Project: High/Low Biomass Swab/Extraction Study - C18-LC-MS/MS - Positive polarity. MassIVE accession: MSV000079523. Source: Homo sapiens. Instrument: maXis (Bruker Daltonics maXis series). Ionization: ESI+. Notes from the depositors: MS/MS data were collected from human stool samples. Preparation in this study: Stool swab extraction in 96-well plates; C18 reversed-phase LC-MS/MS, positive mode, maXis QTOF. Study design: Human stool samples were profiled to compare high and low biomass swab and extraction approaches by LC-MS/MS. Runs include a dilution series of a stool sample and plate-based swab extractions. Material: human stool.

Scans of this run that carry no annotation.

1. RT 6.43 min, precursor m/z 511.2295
148.984:19%  233.078:100%  234.077:29%  249.047:21%  254.090:28%  271.750:22%  301.141:24%  302.145:21%  349.979:20%  357.965:34%  365.139:23%  430.331:20%  438.165:23%  478.785:21%

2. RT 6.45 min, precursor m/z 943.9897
126.169:99%  322.889:83%  328.108:48%  348.062:46%  427.161:45%  433.454:47%  536.954:55%  540.997:46%  600.175:58%  684.153:75%  754.721:58%  778.729:54%  912.470:65%  944.000:100%

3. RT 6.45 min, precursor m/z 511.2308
95.074:40%  213.104:38%  233.078:100%  234.093:56%  263.147:45%  299.073:44%  306.017:72%  321.130:42%  331.267:44%  376.314:38%  388.933:42%  446.767:53%  455.207:39%  495.025:46%

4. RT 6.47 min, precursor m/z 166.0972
84.961:49%  105.036:60%  124.087:52%  125.985:82%  144.000:44%  144.048:14%  144.988:27%  149.132:37%  150.063:46%  153.072:36%  162.975:48%  163.028:58%  166.100:100%

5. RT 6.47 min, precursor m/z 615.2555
268.113:58%  275.245:48%  301.143:51%  302.155:57%  321.109:48%  337.104:100%  338.112:48%  338.141:54%  373.688:49%  432.031:46%  438.178:60%  547.026:58%  553.766:62%  565.047:62%

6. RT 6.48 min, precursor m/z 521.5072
226.071:31%  240.944:31%  254.106:39%  267.029:42%  301.150:32%  325.119:39%  339.214:33%  340.999:46%  403.948:38%  434.278:32%  451.491:31%  498.495:35%  507.495:100%  519.318:31%

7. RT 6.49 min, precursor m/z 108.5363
91.206:59%  97.520:68%  98.515:100%  101.902:79%

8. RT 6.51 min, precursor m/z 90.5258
79.017:74%  88.008:25%  88.024:100%

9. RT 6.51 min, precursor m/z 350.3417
107.084:11%  109.106:15%  110.105:17%  232.162:11%  241.970:11%  242.180:12%  245.041:14%  267.168:12%  309.198:15%  315.159:14%  318.120:14%  334.274:11%  348.144:11%  350.345:100%

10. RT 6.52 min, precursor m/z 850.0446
228.929:45%  292.917:47%  374.154:37%  431.945:41%  482.717:54%  524.724:44%  536.623:39%  541.594:39%  592.185:38%  808.007:100%  808.146:51%  808.997:45%  815.987:42%  850.042:69%

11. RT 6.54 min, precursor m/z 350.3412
96.090:22%  109.101:16%  113.093:16%  143.022:17%  150.139:25%  163.079:19%  171.157:17%  177.162:16%  207.004:16%  208.035:18%  255.245:16%  311.088:17%  327.191:19%  350.342:100%

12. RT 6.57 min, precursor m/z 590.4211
197.007:39%  247.209:68%  291.231:54%  311.265:47%  337.130:39%  339.222:52%  352.987:44%  363.111:42%  461.102:43%  508.546:61%  534.295:45%  555.751:42%  577.363:58%  590.419:100%

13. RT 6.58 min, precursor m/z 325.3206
111.080:43%  137.095:35%  163.150:38%  175.096:36%  185.190:38%  195.175:48%  214.986:36%  240.109:44%  265.254:42%  274.992:36%  279.231:36%  295.197:37%  307.083:35%  325.322:100%

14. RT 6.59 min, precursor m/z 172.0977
95.085:100%  109.101:48%  110.036:42%  111.094:64%  130.032:38%  130.970:31%  131.077:40%  131.932:37%  145.074:9%  149.937:51%  155.105:39%  155.975:41%  172.095:60%

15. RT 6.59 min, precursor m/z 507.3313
137.127:31%  171.063:38%  186.133:29%  233.075:31%  254.100:39%  305.704:32%  319.032:31%  338.138:32%  360.256:52%  437.092:36%  438.536:34%  443.207:31%  461.178:39%  507.337:100%

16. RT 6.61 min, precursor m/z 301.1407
104.075:20%  123.112:21%  126.059:19%  131.109:17%  133.083:19%  177.149:20%  186.068:23%  221.127:15%  245.219:18%  283.018:17%  284.220:30%  285.173:15%  285.243:25%  301.136:100%

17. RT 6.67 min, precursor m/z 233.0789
87.047:33%  98.071:15%  112.076:13%  172.097:45%  173.100:9%  177.136:9%  200.987:11%  204.139:10%  205.032:10%  207.055:10%  214.855:17%  217.096:9%  217.154:11%  233.079:100%

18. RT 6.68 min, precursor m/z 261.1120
166.058:18%  172.089:11%  175.154:18%  180.040:20%  184.105:25%  187.993:19%  200.947:17%  214.989:13%  217.034:9%  221.095:16%  243.140:14%  246.132:14%  257.247:20%  261.114:100%

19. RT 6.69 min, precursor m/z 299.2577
84.093:24%  95.086:33%  109.103:22%  121.102:29%  149.161:30%  167.103:23%  168.153:24%  173.131:24%  175.160:30%  221.192:24%  240.244:26%  245.227:22%  283.183:38%  299.255:100%

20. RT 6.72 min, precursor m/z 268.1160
87.047:75%  109.101:70%  115.075:88%  121.102:71%  136.059:75%  137.139:79%  184.139:70%  187.002:65%  203.906:69%  221.145:71%  223.208:100%  224.159:60%  250.260:94%  268.119:96%

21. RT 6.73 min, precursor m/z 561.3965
102.920:19%  133.966:14%  225.253:18%  329.876:19%  331.220:19%  347.848:21%  350.311:15%  386.151:27%  389.201:22%  436.162:14%  550.263:16%  558.450:16%  559.630:18%  561.396:100%

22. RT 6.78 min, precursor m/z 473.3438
87.049:25%  184.995:24%  241.086:21%  251.126:21%  259.109:23%  261.107:20%  269.132:26%  288.881:23%  331.865:24%  337.944:22%  350.061:24%  393.211:28%  400.678:30%  473.340:100%

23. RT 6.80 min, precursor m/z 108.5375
87.004:87%  96.009:100%  98.012:70%

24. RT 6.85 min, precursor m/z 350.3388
95.086:41%  97.101:42%  119.965:52%  125.130:40%  172.102:56%  184.199:48%  212.202:55%  239.050:41%  241.052:54%  280.102:41%  308.167:55%  310.345:48%  337.210:48%  350.343:100%

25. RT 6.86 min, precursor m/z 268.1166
124.087:32%  135.086:27%  172.097:36%  186.112:100%  208.046:30%  209.192:27%  212.147:52%  213.104:28%  218.175:40%  219.033:34%  225.101:29%  226.900:26%  250.984:26%  268.113:81%

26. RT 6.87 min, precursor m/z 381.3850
89.058:36%  141.956:48%  191.108:31%  212.202:40%  244.124:34%  319.746:37%  323.258:39%  325.198:32%  345.179:46%  347.862:36%  351.305:55%  356.864:46%  363.305:38%  381.381:100%

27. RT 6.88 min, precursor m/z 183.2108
80.945:58%  85.103:72%  97.967:100%  124.047:68%  124.096:49%  125.984:56%  138.068:56%  140.081:58%  141.961:56%  159.050:58%  159.972:89%  162.008:54%  165.096:67%  177.981:71%

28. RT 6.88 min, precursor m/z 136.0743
123.227:30%  123.545:23%  136.073:100%

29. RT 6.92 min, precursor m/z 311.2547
81.070:49%  124.120:60%  176.084:41%  215.120:43%  231.140:38%  249.220:41%  259.115:57%  271.252:41%  277.284:37%  290.055:45%  295.235:46%  296.131:39%  309.304:61%  311.253:100%

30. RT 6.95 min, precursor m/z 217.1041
83.019:30%  116.006:62%  143.007:33%  144.098:38%  157.072:26%  158.080:32%  176.097:45%  178.998:28%  184.108:33%  197.996:9%  200.874:23%  205.143:41%  217.105:100%

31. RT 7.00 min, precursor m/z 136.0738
81.069:29%  91.058:15%  107.047:27%  107.082:17%  109.076:28%  115.863:29%  115.878:14%  126.996:23%  136.075:100%

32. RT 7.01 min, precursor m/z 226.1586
82.945:24%  83.088:48%  85.103:36%  105.034:44%  107.047:56%  127.111:41%  130.089:41%  162.007:48%  167.079:19%  179.073:39%  196.115:49%  212.143:52%  221.131:21%  226.155:100%

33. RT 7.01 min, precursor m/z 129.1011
85.040:59%  86.026:65%  93.013:15%  110.023:43%  111.054:55%  129.101:100%

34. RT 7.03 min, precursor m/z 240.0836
85.097:38%  99.115:33%  105.036:33%  107.088:50%  146.991:28%  158.083:50%  163.072:29%  171.063:38%  172.094:33%  181.090:33%  198.119:36%  218.131:37%  222.066:34%  240.084:100%

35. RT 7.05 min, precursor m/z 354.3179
99.064:31%  113.082:17%  117.073:31%  191.152:16%  201.054:19%  213.996:15%  225.877:16%  233.121:17%  310.184:14%  312.342:19%  315.071:16%  331.302:100%  332.310:15%  354.316:35%

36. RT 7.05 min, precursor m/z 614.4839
113.134:51%  121.095:39%  127.149:40%  172.089:42%  175.099:39%  226.945:38%  275.150:51%  314.133:37%  314.848:37%  337.120:40%  446.999:40%  553.032:39%  597.455:47%  614.493:100%

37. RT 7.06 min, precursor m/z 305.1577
86.077:35%  155.019:23%  168.104:26%  176.134:28%  186.000:28%  188.023:44%  217.148:26%  221.128:35%  223.116:24%  238.083:47%  244.009:22%  269.229:32%  289.289:36%  305.161:100%

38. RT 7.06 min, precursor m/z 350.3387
111.113:67%  131.073:97%  151.099:94%  232.999:65%  291.989:70%  293.179:90%  297.686:76%  303.307:76%  308.101:65%  315.180:81%  321.315:100%  333.311:71%  335.223:83%  348.233:83%

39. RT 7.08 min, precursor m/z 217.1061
101.061:24%  111.121:16%  115.041:14%  133.966:23%  140.004:20%  151.979:21%  158.080:47%  172.113:19%  173.048:27%  175.191:16%  177.112:26%  189.088:14%  211.202:41%  217.106:100%

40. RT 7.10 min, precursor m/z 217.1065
86.057:34%  96.089:27%  97.992:25%  133.968:39%  135.929:29%  152.094:32%  156.140:27%  158.082:32%  173.108:31%  184.122:34%  185.196:40%  200.088:34%  201.114:34%  217.104:100%

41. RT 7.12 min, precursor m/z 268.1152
81.067:31%  98.987:44%  101.061:46%  107.964:36%  117.099:49%  145.124:46%  147.051:41%  155.046:34%  170.087:40%  172.131:34%  186.117:30%  191.182:50%  229.216:100%  268.118:67%

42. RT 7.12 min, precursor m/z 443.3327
172.099:7%  176.885:6%  192.030:9%  212.085:12%  233.081:10%  234.087:8%  254.058:7%  255.108:7%  269.954:8%  337.210:7%  343.250:7%  382.165:9%  420.282:7%  443.334:100%

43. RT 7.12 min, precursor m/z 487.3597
107.971:8%  158.972:9%  198.909:8%  211.201:8%  218.913:8%  226.951:7%  264.129:8%  286.996:9%  293.976:7%  298.143:8%  350.687:8%  353.327:11%  381.217:7%  487.360:100%

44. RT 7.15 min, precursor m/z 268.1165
153.059:23%  153.133:30%  172.097:25%  186.087:25%  186.113:100%  186.136:26%  194.130:22%  196.107:24%  208.092:27%  209.129:33%  229.212:44%  250.113:22%  266.149:42%  268.113:56%

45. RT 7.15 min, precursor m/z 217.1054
93.042:15%  97.990:11%  101.139:8%  133.038:3%  144.001:14%  153.939:13%  158.081:13%  176.106:10%  202.102:18%  207.013:12%  217.107:100%

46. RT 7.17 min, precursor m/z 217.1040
87.043:22%  97.996:15%  116.002:19%  135.975:18%  142.041:20%  157.025:22%  158.078:33%  158.146:3%  160.976:19%  177.080:19%  188.091:16%  200.069:14%  215.085:25%  217.105:100%

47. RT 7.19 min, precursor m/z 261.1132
136.061:30%  136.960:26%  143.086:31%  148.095:37%  149.045:34%  161.135:42%  188.083:47%  200.137:50%  202.093:38%  208.147:23%  220.965:33%  231.085:34%  237.945:22%  261.116:100%

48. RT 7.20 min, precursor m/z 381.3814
109.104:40%  199.176:36%  208.084:41%  237.087:34%  268.112:53%  292.312:39%  325.066:40%  325.263:35%  341.238:36%  346.030:47%  348.289:40%  362.347:36%  379.319:45%  381.383:100%

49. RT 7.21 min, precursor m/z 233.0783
97.097:21%  105.036:18%  113.093:2%  149.086:16%  172.099:36%  173.103:13%  174.106:13%  176.098:18%  190.095:17%  191.103:19%  215.103:21%  231.131:11%  233.080:100%

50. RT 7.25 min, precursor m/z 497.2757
189.227:36%  225.101:32%  254.106:50%  267.155:28%  277.152:31%  325.234:33%  331.206:28%  347.258:38%  451.374:27%  494.420:27%  495.241:30%  495.437:28%  495.499:34%  497.276:100%

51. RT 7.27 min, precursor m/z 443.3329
144.995:17%  160.991:19%  172.097:14%  181.162:20%  190.992:14%  212.096:20%  233.076:14%  244.124:16%  251.078:15%  254.099:31%  261.103:16%  330.251:17%  441.196:15%  443.331:100%

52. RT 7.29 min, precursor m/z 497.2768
142.948:40%  144.074:35%  148.960:40%  167.082:38%  172.099:36%  249.094:35%  252.135:38%  268.111:56%  271.223:54%  284.160:36%  348.066:44%  354.344:39%  401.287:53%  497.282:100%

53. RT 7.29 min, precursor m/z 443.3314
96.924:32%  137.132:46%  172.097:42%  175.154:47%  181.191:33%  212.135:31%  254.101:38%  288.932:31%  305.075:32%  328.245:50%  350.265:35%  350.342:45%  379.905:45%  443.330:100%

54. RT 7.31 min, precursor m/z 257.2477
100.082:30%  103.079:35%  136.072:36%  164.073:30%  180.074:26%  195.172:29%  202.104:14%  206.775:4%  223.909:28%  239.121:29%  240.179:35%  241.126:42%  257.251:100%

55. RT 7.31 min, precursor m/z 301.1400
111.087:51%  118.039:30%  127.146:54%  142.945:41%  152.109:42%  159.120:61%  177.123:52%  254.971:40%  258.255:48%  272.091:42%  276.266:55%  281.078:58%  299.269:42%  301.141:100%

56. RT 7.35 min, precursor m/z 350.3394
151.115:17%  165.119:22%  203.163:16%  207.932:19%  222.926:19%  243.153:19%  275.203:19%  303.162:17%  305.090:17%  305.242:17%  307.194:15%  315.081:26%  347.354:18%  350.343:100%

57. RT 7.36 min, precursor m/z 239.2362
85.101:26%  89.063:29%  95.084:42%  123.079:28%  125.070:26%  127.151:38%  128.151:32%  163.071:88%  171.055:47%  172.097:100%  194.154:47%  195.211:19%  216.262:24%  225.119:14%

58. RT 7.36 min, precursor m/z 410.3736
89.062:37%  109.105:42%  172.094:35%  186.114:42%  254.102:37%  254.182:38%  282.046:35%  292.951:37%  306.282:36%  326.177:46%  354.303:36%  376.317:43%  408.303:37%  410.378:100%

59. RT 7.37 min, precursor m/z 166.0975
80.949:19%  84.959:25%  89.060:27%  110.059:15%  120.082:22%  123.097:27%  124.087:50%  125.081:23%  125.988:24%  149.083:22%  150.073:28%  166.101:100%

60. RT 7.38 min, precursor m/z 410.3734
90.982:48%  99.084:39%  157.000:45%  218.075:46%  228.094:50%  254.099:48%  267.162:45%  335.172:42%  348.337:57%  355.131:39%  359.241:42%  376.323:100%  377.341:40%  410.380:49%

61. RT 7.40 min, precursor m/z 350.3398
136.972:41%  179.022:45%  182.183:40%  195.906:27%  224.022:27%  234.123:33%  255.054:50%  292.270:33%  303.255:39%  305.242:31%  307.951:30%  325.130:38%  333.308:45%  350.344:100%

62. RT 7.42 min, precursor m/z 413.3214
158.967:43%  182.087:42%  241.176:54%  268.112:52%  282.149:41%  346.966:48%  350.783:60%  372.329:59%  384.258:42%  388.189:46%  395.818:45%  409.216:44%  410.363:44%  413.322:100%

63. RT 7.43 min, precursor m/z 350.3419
123.117:47%  128.110:47%  135.121:62%  221.225:45%  251.154:72%  291.202:62%  293.107:55%  305.965:56%  309.212:50%  314.905:59%  321.320:41%  325.327:38%  332.082:41%  350.342:100%

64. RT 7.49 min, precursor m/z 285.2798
89.062:87%  94.074:76%  101.061:100%  111.004:96%  123.121:87%  125.095:73%  137.130:81%  139.112:88%  152.087:80%  158.969:71%  163.145:87%  225.161:72%  243.229:84%  282.834:77%

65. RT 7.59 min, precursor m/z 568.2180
139.053:82%  220.067:49%  241.247:74%  254.096:48%  255.099:50%  268.121:49%  292.039:47%  301.126:56%  337.105:100%  338.108:76%  359.226:56%  393.211:57%  463.179:57%  565.477:45%

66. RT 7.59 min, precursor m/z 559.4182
137.111:61%  152.043:23%  183.040:21%  233.169:31%  254.106:25%  261.103:22%  290.062:21%  325.198:25%  338.145:21%  369.251:23%  439.890:23%  445.361:23%  467.738:24%  559.414:100%

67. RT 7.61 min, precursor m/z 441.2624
109.103:29%  163.145:27%  172.094:21%  209.103:30%  234.084:19%  323.258:24%  329.245:23%  349.332:22%  357.198:27%  380.142:21%  396.344:27%  425.371:21%  439.227:32%  441.267:100%

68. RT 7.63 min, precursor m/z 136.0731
135.066:20%  135.095:34%  136.042:26%  136.074:100%

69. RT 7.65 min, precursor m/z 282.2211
80.947:4%  134.097:4%  149.020:4%  167.908:4%  170.102:5%  199.167:4%  200.124:6%  210.127:7%  210.148:4%  211.143:11%  225.175:5%  242.957:4%  265.249:4%  282.222:100%

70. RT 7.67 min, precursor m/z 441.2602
114.093:83%  137.130:72%  174.988:67%  185.136:82%  200.004:65%  208.999:67%  254.099:68%  256.940:69%  320.191:75%  335.172:71%  341.242:69%  387.257:67%  401.247:69%  414.303:100%

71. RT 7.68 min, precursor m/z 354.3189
81.878:23%  87.026:21%  95.033:21%  99.063:32%  101.063:25%  103.077:35%  131.100:23%  147.086:65%  159.117:20%  217.087:23%  255.140:20%  331.304:100%  337.283:21%  354.315:57%

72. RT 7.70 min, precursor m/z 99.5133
90.510:89%  90.525:58%  97.009:100%  99.510:86%

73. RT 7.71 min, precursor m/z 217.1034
115.964:17%  158.082:29%  167.074:28%  194.107:30%  202.099:22%  217.102:100%

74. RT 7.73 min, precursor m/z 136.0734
76.880:6%  96.057:17%  117.963:7%  136.074:100%

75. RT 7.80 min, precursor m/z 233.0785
87.043:16%  145.064:13%  163.094:15%  167.044:24%  172.096:69%  172.212:2%  173.101:17%  191.152:14%  202.928:22%  215.113:19%  233.079:100%

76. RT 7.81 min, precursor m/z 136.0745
95.060:18%  95.086:14%  96.114:4%  119.113:12%  136.073:100%

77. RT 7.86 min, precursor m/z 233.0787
87.042:15%  158.074:7%  172.097:28%  175.086:7%  216.154:10%  233.078:100%

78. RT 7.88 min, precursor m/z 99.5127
88.007:100%

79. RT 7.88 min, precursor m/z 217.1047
85.037:19%  86.059:26%  101.063:32%  111.111:13%  113.058:25%  129.089:21%  145.069:21%  150.110:23%  156.988:21%  158.083:21%  175.094:12%  177.136:27%  199.092:21%  217.108:100%

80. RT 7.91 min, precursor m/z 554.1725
107.968:55%  163.150:38%  172.094:44%  221.181:50%  223.063:45%  225.046:52%  254.137:38%  262.203:43%  338.105:44%  355.062:60%  371.098:100%  372.112:40%  468.827:43%  537.005:53%

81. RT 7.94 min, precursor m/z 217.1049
100.109:18%  101.932:22%  115.964:21%  137.116:27%  141.180:17%  158.086:19%  158.123:22%  162.101:18%  173.126:18%  176.076:12%  187.040:21%  190.112:21%  198.111:13%  217.106:100%

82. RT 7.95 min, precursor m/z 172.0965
144.079:9%  172.095:100%

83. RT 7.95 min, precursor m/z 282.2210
101.062:20%  111.117:13%  123.121:18%  135.121:10%  136.073:12%  142.127:12%  187.114:18%  200.127:31%  208.084:10%  213.069:12%  225.101:12%  243.227:10%  247.237:12%  282.221:100%

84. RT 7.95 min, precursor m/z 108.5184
77.000:22%  89.009:100%  98.016:81%

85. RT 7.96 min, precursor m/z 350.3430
99.117:68%  184.161:65%  226.254:82%  241.130:76%  254.106:88%  263.119:67%  270.157:72%  296.172:76%  303.197:71%  308.335:81%  309.208:71%  335.314:65%  348.330:100%  350.343:99%

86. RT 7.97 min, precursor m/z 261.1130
101.057:38%  114.066:32%  130.094:43%  139.034:27%  139.074:52%  150.105:41%  162.075:31%  175.115:38%  181.192:42%  184.093:29%  186.114:100%  190.210:20%  242.140:35%  243.057:42%

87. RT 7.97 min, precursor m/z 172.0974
88.044:34%  113.072:36%  153.101:19%  158.086:44%  172.101:100%

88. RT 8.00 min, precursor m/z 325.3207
97.103:55%  125.079:66%  206.924:67%  219.151:67%  232.144:57%  233.151:54%  244.140:57%  253.203:60%  265.303:67%  280.196:52%  285.279:100%  297.186:58%  323.307:85%  325.319:83%

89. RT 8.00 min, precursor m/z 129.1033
84.048:74%  87.045:51%  112.079:63%  129.104:100%

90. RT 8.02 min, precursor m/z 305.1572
80.949:84%  94.065:83%  130.082:79%  137.011:79%  143.100:73%  145.086:94%  165.086:62%  165.119:87%  203.186:52%  220.075:100%  233.181:73%  259.077:73%  288.250:86%  289.132:52%

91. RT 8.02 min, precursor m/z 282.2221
101.059:15%  123.084:18%  129.093:14%  166.012:12%  168.189:18%  196.207:15%  199.215:13%  209.080:14%  210.050:14%  211.134:16%  221.042:17%  243.134:16%  247.237:17%  282.221:100%
